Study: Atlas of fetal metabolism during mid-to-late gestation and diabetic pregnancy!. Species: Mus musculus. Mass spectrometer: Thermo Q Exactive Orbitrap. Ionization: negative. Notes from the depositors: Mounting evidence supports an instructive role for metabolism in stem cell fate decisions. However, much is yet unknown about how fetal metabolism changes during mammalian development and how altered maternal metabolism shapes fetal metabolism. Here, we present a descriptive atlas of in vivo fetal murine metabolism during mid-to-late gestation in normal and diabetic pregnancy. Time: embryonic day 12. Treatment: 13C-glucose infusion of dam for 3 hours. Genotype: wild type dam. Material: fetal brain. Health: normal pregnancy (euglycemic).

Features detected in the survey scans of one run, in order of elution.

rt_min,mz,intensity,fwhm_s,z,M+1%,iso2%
21.81,94.979,1.3e6,49,-,-,-
21.98,250.947,2.5e5,177,-,-,-
22.15,172.969,2.6e5,171,-,-,-
22.62,94.979,1.4e6,13,-,-,-
22.79,116.927,3.5e5,23,-,-,-
22.79,194.905,3.5e5,23,-,-,-
22.84,283.263,7.3e5,27,1,20,2
22.90,172.957,1.3e6,27,-,-,-
22.90,311.168,2.6e5,20,1,18,4
22.90,325.183,2.4e5,23,1,18,5
22.96,94.979,2.3e6,34,-,-,-
23.01,135.944,4.2e5,17,-,-,-
23.01,170.995,2.6e5,48,1,4,5
23.18,94.991,2.9e5,14,-,-,-
23.36,137.939,2.9e5,28,-,-,-
23.66,100.984,2.4e5,108,-,-,-
23.72,137.939,3.4e5,25,-,-,-
23.78,166.053,2.2e6,164,-,-,-
23.84,94.979,2.3e6,65,-,-,-
23.90,135.944,9.1e5,115,-,-,-
23.96,137.939,3.4e5,75,1,3,13
24.14,166.053,2.2e6,32,-,-,-
24.86,94.979,1.8e6,33,-,-,-
25.16,135.944,4.2e5,36,-,-,-
25.28,94.979,1.5e6,18,-,-,-
25.28,101.059,3.6e5,132,-,-,-
25.64,100.984,2.6e5,25,-,-,-
25.76,135.944,3.0e5,18,-,-,-
26.24,100.984,2.8e5,39,-,-,-
26.71,101.059,3.6e5,21,-,-,-
27.06,100.984,3.0e5,42,-,-,-
27.35,100.984,3.1e5,17,-,-,-
